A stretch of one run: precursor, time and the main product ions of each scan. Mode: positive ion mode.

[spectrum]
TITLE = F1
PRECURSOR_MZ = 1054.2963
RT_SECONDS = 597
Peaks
221.0844|51
281.0508|84
341.0167|35
355.0702|183
415.0361|25
429.0880|103
503.1066|86
577.1262|27
1037.2690|40
1054.2944|999

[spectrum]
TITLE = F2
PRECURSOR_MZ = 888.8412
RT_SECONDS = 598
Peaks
88.1132|103
575.5024|138
577.5188|999
589.4854|25
601.5212|48
603.5341|26
615.4976|41
871.7334|202

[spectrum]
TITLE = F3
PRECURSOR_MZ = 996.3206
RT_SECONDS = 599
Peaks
207.0291|50
221.0835|121
281.0465|33
295.1021|78
370.1271|34
371.1182|46
648.5108|50
650.5284|56
979.3192|56
996.3280|999

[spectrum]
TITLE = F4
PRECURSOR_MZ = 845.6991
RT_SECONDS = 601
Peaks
546.4590|337
547.4705|680
548.4734|999
549.4859|301
550.4903|518
572.4741|355
574.4896|502
599.5015|431
600.5052|886
828.7134|793

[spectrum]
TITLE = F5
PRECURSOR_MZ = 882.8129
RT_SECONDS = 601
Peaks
197.0795|370
198.0834|135
561.4869|304
585.4847|462
587.5014|553
597.4857|377
599.5053|150
601.5181|165
864.8138|205
865.7167|999

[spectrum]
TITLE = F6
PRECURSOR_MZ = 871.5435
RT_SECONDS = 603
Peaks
572.4750|237
573.4861|638
574.4893|945
575.5019|490
576.5044|744
597.4861|401
598.4900|735
599.5023|309
600.5050|581
854.7293|999

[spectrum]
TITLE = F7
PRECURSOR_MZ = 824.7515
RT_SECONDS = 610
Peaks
523.4658|70
524.4730|71
525.4748|100
526.4840|109
549.4806|89
550.4802|110
551.4854|98
577.5120|67
578.5120|86
824.7504|999

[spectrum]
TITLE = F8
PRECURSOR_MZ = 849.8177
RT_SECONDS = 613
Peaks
549.4808|628
550.4875|944
551.4946|959
552.4971|798
575.4948|927
576.4993|999
577.5094|676
578.5128|588
604.5276|522
832.7352|444

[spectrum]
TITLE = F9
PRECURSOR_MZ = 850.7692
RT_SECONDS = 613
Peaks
550.4849|86
551.4915|125
552.4957|111
553.5018|72
575.4921|69
576.5013|124
577.5056|106
578.5119|69
833.7404|53
850.7673|999

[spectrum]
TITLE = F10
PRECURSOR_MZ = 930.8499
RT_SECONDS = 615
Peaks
74.0986|12
88.1129|13
100.1140|8
102.1280|293
603.5314|13
912.8322|12
913.7123|9
913.7834|14
928.7440|19
930.8411|999

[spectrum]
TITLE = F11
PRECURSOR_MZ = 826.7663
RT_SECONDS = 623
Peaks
525.4766|90
526.4804|137
527.4883|81
550.4886|61
551.4954|95
552.4942|161
553.5063|131
554.5172|57
580.5251|89
826.7649|999

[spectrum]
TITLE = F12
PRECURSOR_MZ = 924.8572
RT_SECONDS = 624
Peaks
313.2576|121
339.2900|150
575.5033|128
577.5190|535
601.5193|183
603.5341|999
625.5181|904
627.5348|154
651.5346|594
907.7742|693

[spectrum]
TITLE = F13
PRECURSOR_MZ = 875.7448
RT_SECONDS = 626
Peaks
575.5008|657
576.5046|874
577.5159|627
578.5193|843
601.5164|674
602.5204|999
603.5355|110
604.5333|228
840.7501|91
858.7602|492

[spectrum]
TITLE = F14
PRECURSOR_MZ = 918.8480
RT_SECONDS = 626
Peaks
88.1137|46
612.8864|82
613.8918|999
614.8961|911
615.9001|65
918.8479|251

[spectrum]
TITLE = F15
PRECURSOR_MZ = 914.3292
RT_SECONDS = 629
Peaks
601.5144|14
603.5308|14
608.8625|24
609.8643|332
610.8715|383
611.8768|283
612.8829|155
613.8905|71
895.8719|14
914.3262|999

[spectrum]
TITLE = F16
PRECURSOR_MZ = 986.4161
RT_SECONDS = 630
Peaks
88.1138|105
89.1165|6
102.1280|137
103.1308|35
665.5754|6
969.8012|5
969.8364|5
986.4162|999

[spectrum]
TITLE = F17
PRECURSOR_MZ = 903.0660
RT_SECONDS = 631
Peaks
579.5263|142
600.5043|301
601.5133|514
602.5221|725
603.5274|999
604.5377|632
605.5408|734
628.5372|150
629.5397|206
885.7823|584

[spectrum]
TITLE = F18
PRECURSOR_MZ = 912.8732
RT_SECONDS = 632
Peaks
287.2378|92
565.5192|92
591.5350|999
611.5026|73
613.5201|217
625.5180|234
627.5366|68
632.6394|73
894.8613|371
895.7704|289

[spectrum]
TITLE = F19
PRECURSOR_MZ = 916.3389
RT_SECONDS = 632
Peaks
601.5209|35
602.5156|37
610.8753|38
611.8784|394
612.8851|339
613.8939|118
616.5343|60
617.5440|62
618.5558|41
916.3394|999

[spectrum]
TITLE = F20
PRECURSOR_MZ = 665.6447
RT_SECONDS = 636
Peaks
147.1173|21
161.1326|25
367.3388|34
368.3434|59
369.3524|683
370.3562|999

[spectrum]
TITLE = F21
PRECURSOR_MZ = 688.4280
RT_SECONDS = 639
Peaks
175.1463|24
215.1742|53
243.2191|113
358.0844|137
369.3548|999

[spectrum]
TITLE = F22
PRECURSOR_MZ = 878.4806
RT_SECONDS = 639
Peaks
576.5074|218
577.5172|553
578.5229|999
579.5262|971
580.5385|197
581.5416|190
603.5355|243
604.5391|750
605.5424|809
861.7819|88

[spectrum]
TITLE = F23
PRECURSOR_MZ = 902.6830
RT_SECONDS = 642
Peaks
265.2521|39
339.2893|37
575.5028|55
577.5175|85
601.5169|694
603.5321|999
605.5470|634
629.5490|147
885.7888|232
899.9355|41

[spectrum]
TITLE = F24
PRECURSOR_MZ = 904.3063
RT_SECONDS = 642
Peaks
601.5175|208
602.5222|493
603.5313|616
604.5374|999
605.5439|599
606.5527|427
607.5569|215
630.5515|60
886.7877|82
887.7924|102

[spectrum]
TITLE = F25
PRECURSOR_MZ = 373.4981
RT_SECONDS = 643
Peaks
96.0920|269
119.0856|450
135.1116|999
136.1194|521
149.1193|546
162.1348|263
163.0914|351
163.1365|439
245.2218|969
261.2398|333

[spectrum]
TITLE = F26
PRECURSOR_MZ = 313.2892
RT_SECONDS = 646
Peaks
91.0556|656
149.0238|969
159.1166|50
175.1442|65
187.1498|67
205.0904|288
217.1986|50
229.2003|47
243.2092|77
313.2905|999

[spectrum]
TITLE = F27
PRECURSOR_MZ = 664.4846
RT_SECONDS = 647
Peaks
277.2198|30
369.3286|104
369.3535|999
369.3747|35
563.4095|86
577.4154|29
629.5245|61
629.5504|363
647.4148|92

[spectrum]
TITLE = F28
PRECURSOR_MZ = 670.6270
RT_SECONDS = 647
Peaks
148.1153|48
204.1804|48
234.2262|45
261.2435|40
369.3571|151
370.3533|556
371.3577|999
372.3634|780
373.3697|275
670.6318|768

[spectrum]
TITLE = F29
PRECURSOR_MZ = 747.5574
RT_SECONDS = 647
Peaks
215.1801|13
243.2110|16
247.2452|13
257.2224|13
319.1962|261
369.3535|223
379.2159|70
379.2788|18
745.1923|16
747.5572|999

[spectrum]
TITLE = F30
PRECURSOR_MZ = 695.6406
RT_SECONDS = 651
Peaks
148.1204|28
244.2191|42
259.2393|32
369.3517|292
370.3553|922
371.3578|999
372.3635|397
580.5238|64
580.5467|50
695.6443|802

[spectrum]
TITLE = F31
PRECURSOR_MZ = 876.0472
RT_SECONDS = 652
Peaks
575.4883|161
575.5155|203
576.5065|999
576.5506|142
577.5270|286
578.5267|565
578.5609|125
601.5142|231
602.5294|861
858.7796|101

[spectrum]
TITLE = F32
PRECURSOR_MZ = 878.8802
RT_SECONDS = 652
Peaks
239.2368|21
265.2524|32
551.5046|39
577.5189|965
579.5339|943
605.5499|999
607.5618|46
861.7910|58
876.0129|45

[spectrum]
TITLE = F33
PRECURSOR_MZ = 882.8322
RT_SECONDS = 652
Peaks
553.5150|50
579.5333|116
580.5317|126
581.5367|132
582.5448|78
605.5500|48
607.5585|98
608.5665|151
609.5670|136
882.8301|999

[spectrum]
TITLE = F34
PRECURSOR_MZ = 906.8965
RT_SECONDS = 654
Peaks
577.5178|358
603.5350|191
604.5388|611
605.5439|860
606.5547|700
607.5595|999
608.5703|166
609.5740|182
633.5803|301
889.8168|63

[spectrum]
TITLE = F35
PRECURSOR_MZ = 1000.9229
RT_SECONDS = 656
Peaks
88.1123|128
579.5289|149
603.5317|8
644.5278|8
866.8173|260
899.7758|10
940.6491|20
940.6846|7
997.7632|8
1000.9242|999

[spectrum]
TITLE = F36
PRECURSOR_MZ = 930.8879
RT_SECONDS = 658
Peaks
601.5188|671
603.5309|385
605.5521|150
607.5679|191
629.5507|570
631.5667|999
633.5812|700
635.5971|168
657.5820|217
913.8232|229

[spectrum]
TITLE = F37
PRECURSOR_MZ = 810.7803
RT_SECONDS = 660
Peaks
184.0724|75
321.2112|96
322.2148|44
369.3508|182
370.3542|205
381.2310|89
382.2367|50
537.5253|446
750.5794|999
810.7859|185

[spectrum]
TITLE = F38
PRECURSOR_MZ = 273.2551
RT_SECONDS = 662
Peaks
93.0717|59
102.1236|41
105.0728|209
147.1153|161
171.9860|107
203.1864|58
256.1330|65
256.1601|130
256.2598|664
273.2554|999

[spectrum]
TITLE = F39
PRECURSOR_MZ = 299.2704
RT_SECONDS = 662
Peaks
57.0712|55
88.1170|68
130.9388|827
153.0139|153
173.1300|54
187.0004|999
229.1882|109
239.0133|159
243.0603|308
257.1222|50

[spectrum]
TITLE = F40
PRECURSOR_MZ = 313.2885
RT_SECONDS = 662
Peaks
88.1151|55
91.0552|764
105.0309|46
149.0222|999
149.1335|44
205.0837|409
239.0726|84
243.2124|56
296.2017|124
313.2853|448

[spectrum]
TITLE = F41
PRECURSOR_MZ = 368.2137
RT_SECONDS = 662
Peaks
161.1270|902
267.1583|871
351.2367|999
351.2517|999

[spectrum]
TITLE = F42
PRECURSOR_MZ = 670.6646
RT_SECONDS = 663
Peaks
147.1166|23
161.1321|27
162.1346|24
369.3505|444
370.3541|999
371.3583|744

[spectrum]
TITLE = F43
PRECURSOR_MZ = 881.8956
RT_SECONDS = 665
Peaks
551.5024|41
552.5068|69
579.5351|564
580.5386|999
594.5537|25
607.5665|305
608.5699|663
636.6019|21

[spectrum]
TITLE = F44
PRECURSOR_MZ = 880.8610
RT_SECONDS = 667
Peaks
495.4421|24
523.4714|27
551.5055|73
579.5353|999
593.5507|22
607.5654|613
635.5934|24
663.6312|26

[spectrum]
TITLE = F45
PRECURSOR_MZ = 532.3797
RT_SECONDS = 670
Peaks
115.0229|45
143.0161|262
161.0273|45
233.1911|40
277.2151|54
329.2149|392
403.2345|115
515.3610|230
515.4120|999
532.3823|640

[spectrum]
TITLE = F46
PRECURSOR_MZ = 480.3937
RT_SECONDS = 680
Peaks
88.1136|830
89.1172|325
90.1211|43
255.9705|22
371.0924|45
463.3861|24
480.3940|999

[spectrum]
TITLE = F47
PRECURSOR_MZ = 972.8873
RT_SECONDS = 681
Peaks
601.5214|65
603.5361|50
671.5803|30
673.6100|163
673.6511|23
675.6289|110
677.6379|27
699.6147|35
955.8645|19
972.8855|999

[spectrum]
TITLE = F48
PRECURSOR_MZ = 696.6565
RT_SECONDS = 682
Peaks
147.1155|26
161.1306|22
369.3514|999
397.3811|139
581.5361|31

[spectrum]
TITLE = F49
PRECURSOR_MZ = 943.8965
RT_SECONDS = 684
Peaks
599.5061|182
600.5316|137
603.5413|161
643.6005|138
644.5990|321
645.6223|693
646.6216|999
648.6434|290
663.6309|134
926.8678|963

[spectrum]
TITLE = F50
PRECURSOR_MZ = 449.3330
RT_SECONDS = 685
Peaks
59.0627|999
102.1321|212
329.0146|38
366.2904|80
388.9497|124
432.3476|174

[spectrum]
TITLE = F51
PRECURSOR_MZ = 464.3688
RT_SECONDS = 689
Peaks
74.0976|884
88.1147|193
341.0125|134
343.0071|300
343.0329|212
431.1011|160
447.1024|127
447.1219|330
447.4923|268
464.3736|999

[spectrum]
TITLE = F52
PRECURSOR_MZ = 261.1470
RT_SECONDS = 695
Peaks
98.9755|999
99.9794|305
140.0009|237
140.9639|171
141.0042|243
159.0297|248
159.9976|167
160.0354|218
201.0614|168
242.9722|284

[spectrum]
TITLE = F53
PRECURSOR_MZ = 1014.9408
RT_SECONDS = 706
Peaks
575.5087|21
577.5159|15
601.5191|98
691.6672|20
713.6604|21
715.6566|156
717.6687|106
741.6752|34
997.9233|27
1014.9386|999

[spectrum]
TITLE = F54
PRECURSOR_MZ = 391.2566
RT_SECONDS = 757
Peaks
71.0874|29
113.1329|20
121.0287|21
149.0234|999
167.0337|123
279.1578|75

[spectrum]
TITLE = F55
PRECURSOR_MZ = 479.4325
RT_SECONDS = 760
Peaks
88.1128|999
89.1160|220

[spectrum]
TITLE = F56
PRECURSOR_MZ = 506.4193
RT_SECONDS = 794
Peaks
88.1129|196
102.1274|48
116.1435|999
506.4180|340

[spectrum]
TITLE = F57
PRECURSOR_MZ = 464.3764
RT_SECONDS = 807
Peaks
74.0981|604
88.1138|77
149.0237|60
207.0284|59
341.0143|139
343.0175|222
429.0894|82
431.0890|218
447.1190|397
464.3762|999

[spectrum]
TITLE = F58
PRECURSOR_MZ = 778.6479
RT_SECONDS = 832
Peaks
193.0159|46
221.0466|213
237.0431|28
461.2929|59
473.3299|321
713.5795|37
725.6088|111
743.6219|999
761.6285|80
778.6581|876

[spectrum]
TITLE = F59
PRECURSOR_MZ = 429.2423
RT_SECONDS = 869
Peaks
88.1134|34
102.1286|51
308.9588|71
324.9947|25
341.0170|21
346.9732|47
368.9478|37
376.9244|16
383.3306|44
429.2422|999

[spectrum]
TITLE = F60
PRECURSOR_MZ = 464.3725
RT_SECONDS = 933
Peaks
74.0980|739
88.1126|169
341.0157|59
342.0128|59
343.0158|349
429.0829|47
431.0853|245
447.1155|360
447.3548|48
464.3736|999

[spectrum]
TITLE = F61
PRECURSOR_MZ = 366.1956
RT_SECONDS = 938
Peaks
88.1128|533
201.0468|166
223.1062|54
261.9984|46
263.0167|57
279.0928|999
314.9211|28
324.1946|34
331.9618|26
366.1969|425

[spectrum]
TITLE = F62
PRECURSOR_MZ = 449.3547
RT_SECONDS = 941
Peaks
59.0631|999

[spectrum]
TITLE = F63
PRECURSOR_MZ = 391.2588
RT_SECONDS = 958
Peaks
71.0874|29
113.1329|21
121.0285|22
149.0235|999
167.0341|120
279.1593|66

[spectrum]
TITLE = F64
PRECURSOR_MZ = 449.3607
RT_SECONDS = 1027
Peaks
59.0628|999
102.1320|21
389.0413|22

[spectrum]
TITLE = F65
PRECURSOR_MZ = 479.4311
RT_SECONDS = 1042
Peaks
88.1131|999
89.1161|230

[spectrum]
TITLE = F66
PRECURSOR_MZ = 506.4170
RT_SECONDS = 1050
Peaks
88.1139|226
102.1310|62
116.1441|999
506.4238|464

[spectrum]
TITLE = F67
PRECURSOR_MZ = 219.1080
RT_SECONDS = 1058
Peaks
54.9888|75
71.9540|25
98.9762|999
158.9960|118
159.0324|320

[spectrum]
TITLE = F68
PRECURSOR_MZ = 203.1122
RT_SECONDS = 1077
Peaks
82.9985|999
98.9762|41
101.0091|704
101.9505|77
102.0907|94
111.0064|47
143.0171|116
143.0333|60
143.0562|832
203.1122|303

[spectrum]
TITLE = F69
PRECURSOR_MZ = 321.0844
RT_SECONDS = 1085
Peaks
98.9772|124
172.9422|53
200.9717|999
216.9477|38
240.9882|74
260.9616|72
261.0292|289
261.0611|35
262.9738|54
279.2231|56

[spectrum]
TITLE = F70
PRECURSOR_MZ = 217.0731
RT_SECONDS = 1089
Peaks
54.9879|65
98.9764|999
114.9179|209
132.9323|33
156.9372|39
157.0171|414
158.0121|48
173.0821|68
174.9407|60
175.9855|48

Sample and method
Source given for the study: Homo sapiens
Study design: Obese subfertile women underwent a very low energy diet with liquid meal replacement or standard dietary counseling and education. Plasma was profiled before and after the intervention to assess metabolic effects of weight reduction.
Project: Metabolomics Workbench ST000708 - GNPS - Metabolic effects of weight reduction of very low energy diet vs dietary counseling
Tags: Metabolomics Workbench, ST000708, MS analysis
